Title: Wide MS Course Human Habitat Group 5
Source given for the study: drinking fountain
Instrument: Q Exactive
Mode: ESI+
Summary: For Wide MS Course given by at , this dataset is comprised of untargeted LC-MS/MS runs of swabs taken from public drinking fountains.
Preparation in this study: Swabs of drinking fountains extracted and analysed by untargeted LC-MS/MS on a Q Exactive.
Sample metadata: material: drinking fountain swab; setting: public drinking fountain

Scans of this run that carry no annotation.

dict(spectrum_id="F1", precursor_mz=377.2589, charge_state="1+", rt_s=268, peaks=[
    (238.216, 11),
    (240.232, 15),
    (274.165, 5),
    (274.193, 100),
    (275.196, 21),
    (276.190, 25)
])

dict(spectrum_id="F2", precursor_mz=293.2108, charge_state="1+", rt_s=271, peaks=[
    (81.070, 58),
    (93.070, 61),
    (95.086, 81),
    (99.044, 42),
    (99.081, 38),
    (107.086, 81),
    (109.066, 35),
    (109.101, 54),
    (119.086, 44),
    (121.101, 78),
    (123.081, 68),
    (125.098, 49),
    (133.101, 52),
    (135.117, 45),
    (137.096, 42),
    (147.117, 40),
    (149.096, 34),
    (149.134, 40),
    (151.112, 38),
    (177.164, 100),
    (275.205, 54),
    (277.220, 36)
])

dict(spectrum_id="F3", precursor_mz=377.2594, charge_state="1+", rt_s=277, peaks=[
    (274.193, 100),
    (275.196, 20),
    (276.190, 26)
])

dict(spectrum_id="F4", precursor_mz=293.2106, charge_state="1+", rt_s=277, peaks=[
    (81.070, 42),
    (93.070, 38),
    (95.050, 40),
    (95.086, 40),
    (99.081, 28),
    (105.071, 30),
    (107.051, 32),
    (107.086, 59),
    (109.103, 37),
    (119.086, 33),
    (121.101, 36),
    (123.081, 26),
    (125.096, 34),
    (133.101, 36),
    (137.096, 34),
    (147.117, 30),
    (149.096, 58),
    (151.112, 56),
    (163.111, 29),
    (195.101, 42),
    (275.200, 100),
    (276.203, 28)
])

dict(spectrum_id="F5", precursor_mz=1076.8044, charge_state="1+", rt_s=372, peaks=[
    (87.046, 8),
    (89.061, 5),
    (97.066, 6),
    (97.103, 5),
    (99.082, 6),
    (101.098, 15),
    (115.077, 19),
    (115.114, 68),
    (116.117, 4),
    (117.093, 41),
    (133.088, 3),
    (157.123, 4),
    (159.140, 5),
    (173.133, 3),
    (173.156, 100),
    (174.160, 8),
    (175.133, 8),
    (231.199, 11),
    (233.175, 5),
    (447.347, 11),
    (448.359, 3),
    (1076.810, 5)
])

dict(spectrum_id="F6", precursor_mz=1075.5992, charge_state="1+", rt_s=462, peaks=[
    (85.102, 1),
    (87.045, 1),
    (89.061, 2),
    (124.939, 1),
    (125.001, 1),
    (133.087, 1),
    (182.981, 2),
    (196.998, 3),
    (198.977, 2),
    (212.992, 4),
    (227.008, 2),
    (241.024, 2),
    (247.208, 1),
    (257.021, 1),
    (291.233, 1),
    (345.073, 2),
    (463.311, 2),
    (507.337, 2),
    (801.638, 1),
    (989.510, 5),
    (990.512, 2),
    (1075.599, 100)
])

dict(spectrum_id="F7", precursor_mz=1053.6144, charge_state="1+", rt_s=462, peaks=[
    (287.146, 8),
    (323.092, 6),
    (401.266, 17),
    (419.283, 6),
    (445.292, 33),
    (446.294, 10),
    (463.302, 28),
    (464.314, 7),
    (489.318, 31),
    (490.321, 10),
    (507.329, 49),
    (508.332, 14),
    (525.269, 6),
    (533.347, 10),
    (551.355, 50),
    (552.358, 16),
    (569.284, 14),
    (595.382, 23),
    (596.382, 9),
    (613.311, 12),
    (1019.224, 6),
    (1053.624, 100)
])

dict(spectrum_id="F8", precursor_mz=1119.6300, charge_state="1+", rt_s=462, peaks=[
    (87.045, 2),
    (117.092, 1),
    (121.066, 2),
    (124.939, 1),
    (125.001, 2),
    (152.139, 1),
    (182.981, 1),
    (196.997, 1),
    (198.976, 1),
    (212.993, 1),
    (227.008, 2),
    (242.167, 1),
    (247.209, 2),
    (291.237, 1),
    (359.089, 1),
    (364.789, 1),
    (595.395, 1),
    (842.568, 1),
    (855.435, 2),
    (1033.541, 2),
    (1034.539, 1),
    (1119.630, 100)
])

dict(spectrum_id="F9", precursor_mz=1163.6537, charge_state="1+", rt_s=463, peaks=[
    (88.989, 1),
    (111.043, 1),
    (124.939, 1),
    (125.001, 1),
    (156.968, 1),
    (169.028, 1),
    (182.980, 1),
    (212.971, 2),
    (219.876, 1),
    (271.154, 1),
    (329.079, 1),
    (417.263, 2),
    (551.365, 2),
    (595.398, 2),
    (1138.432, 2),
    (1163.647, 100)
])

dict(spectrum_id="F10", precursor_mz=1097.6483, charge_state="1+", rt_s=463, peaks=[
    (323.092, 10),
    (367.112, 7),
    (401.265, 13),
    (445.292, 32),
    (446.294, 8),
    (463.302, 22),
    (489.318, 34),
    (490.321, 11),
    (507.329, 46),
    (508.332, 13),
    (533.345, 22),
    (534.346, 8),
    (551.355, 56),
    (552.358, 16),
    (569.284, 13),
    (577.372, 10),
    (595.381, 44),
    (596.385, 17),
    (613.310, 15),
    (639.407, 24),
    (657.336, 13),
    (1097.650, 100)
])

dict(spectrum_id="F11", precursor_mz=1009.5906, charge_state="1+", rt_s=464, peaks=[
    (101.061, 6),
    (146.983, 4),
    (323.086, 6),
    (401.265, 18),
    (419.275, 8),
    (445.292, 31),
    (446.294, 8),
    (463.302, 31),
    (464.306, 6),
    (489.318, 15),
    (490.320, 6),
    (507.329, 46),
    (508.332, 14),
    (525.259, 6),
    (533.344, 6),
    (551.355, 29),
    (552.358, 9),
    (569.283, 10),
    (595.382, 11),
    (613.312, 7),
    (639.421, 4),
    (1009.598, 100)
])

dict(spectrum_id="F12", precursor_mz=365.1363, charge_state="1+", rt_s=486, peaks=[
    (90.977, 100),
    (220.937, 30),
    (292.842, 8)
])

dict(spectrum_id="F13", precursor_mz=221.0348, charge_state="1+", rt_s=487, peaks=[
    (90.977, 23),
    (91.055, 6),
    (119.049, 19),
    (135.045, 6),
    (153.982, 4),
    (154.031, 8),
    (157.976, 7),
    (163.041, 8),
    (178.125, 19),
    (198.018, 100),
    (199.025, 7),
    (200.020, 39),
    (221.038, 8)
])

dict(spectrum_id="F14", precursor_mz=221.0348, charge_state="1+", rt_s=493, peaks=[
    (90.977, 23),
    (119.049, 17),
    (135.046, 6),
    (154.029, 12),
    (163.041, 7),
    (178.123, 19),
    (198.018, 100),
    (199.024, 7),
    (200.016, 36),
    (221.034, 12)
])

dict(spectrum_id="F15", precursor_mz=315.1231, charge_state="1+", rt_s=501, peaks=[
    (105.034, 20),
    (149.060, 100),
    (150.065, 17)
])

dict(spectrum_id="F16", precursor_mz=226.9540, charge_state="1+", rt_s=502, peaks=[
    (81.071, 11),
    (90.977, 100),
    (95.087, 10),
    (105.936, 8),
    (109.103, 27),
    (113.965, 26),
    (123.082, 24),
    (128.952, 36),
    (146.963, 11),
    (151.114, 25),
    (158.966, 10),
    (163.942, 58),
    (181.052, 9),
    (181.951, 63),
    (185.929, 20),
    (186.958, 22),
    (200.922, 43),
    (203.938, 75),
    (208.947, 52),
    (216.893, 8),
    (218.932, 14),
    (226.954, 85)
])

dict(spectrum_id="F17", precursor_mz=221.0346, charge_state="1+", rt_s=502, peaks=[
    (90.977, 22),
    (119.051, 11),
    (154.029, 11),
    (174.987, 5),
    (178.125, 13),
    (198.018, 100),
    (199.025, 9),
    (199.999, 4),
    (200.020, 38),
    (221.035, 12)
])

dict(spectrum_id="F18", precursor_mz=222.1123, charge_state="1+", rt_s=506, peaks=[
    (89.061, 10),
    (91.055, 7),
    (93.071, 12),
    (113.964, 29),
    (119.049, 29),
    (131.976, 16),
    (132.960, 17),
    (137.966, 17),
    (141.959, 30),
    (155.977, 84),
    (156.982, 37),
    (159.948, 7),
    (159.969, 35),
    (163.040, 7),
    (165.057, 12),
    (174.996, 19),
    (177.957, 71),
    (178.123, 28),
    (198.022, 19),
    (200.017, 92),
    (200.972, 100),
    (222.116, 60)
])

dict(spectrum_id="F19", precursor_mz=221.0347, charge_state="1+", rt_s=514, peaks=[
    (90.977, 21),
    (91.055, 3),
    (119.050, 14),
    (154.031, 7),
    (163.041, 7),
    (174.986, 5),
    (178.125, 15),
    (198.018, 100),
    (199.024, 7),
    (199.999, 3),
    (200.020, 33),
    (221.038, 9)
])

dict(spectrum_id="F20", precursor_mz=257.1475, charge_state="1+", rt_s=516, peaks=[
    (140.068, 100),
    (141.072, 7),
    (197.893, 9),
    (200.921, 4),
    (215.903, 4),
    (217.963, 8),
    (234.955, 15),
    (253.885, 10),
    (257.151, 10)
])

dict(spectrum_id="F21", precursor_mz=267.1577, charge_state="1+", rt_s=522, peaks=[
    (89.061, 3),
    (95.087, 8),
    (97.066, 4),
    (99.045, 15),
    (107.087, 6),
    (109.067, 4),
    (110.144, 4),
    (121.102, 5),
    (133.087, 5),
    (171.118, 5),
    (191.109, 7),
    (209.119, 8),
    (216.894, 60),
    (234.901, 30),
    (243.891, 5),
    (244.890, 100),
    (245.889, 9),
    (249.151, 6),
    (258.943, 4),
    (262.899, 5),
    (267.157, 61)
])

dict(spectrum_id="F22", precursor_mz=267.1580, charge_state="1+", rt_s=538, peaks=[
    (81.071, 6),
    (83.050, 5),
    (89.061, 10),
    (95.087, 6),
    (99.045, 10),
    (111.082, 5),
    (158.011, 6),
    (163.113, 6),
    (167.108, 6),
    (173.099, 5),
    (209.119, 11),
    (215.896, 6),
    (216.891, 55),
    (226.878, 9),
    (234.905, 30),
    (243.894, 5),
    (244.886, 100),
    (245.889, 6),
    (249.151, 8),
    (250.151, 6),
    (267.161, 64)
])
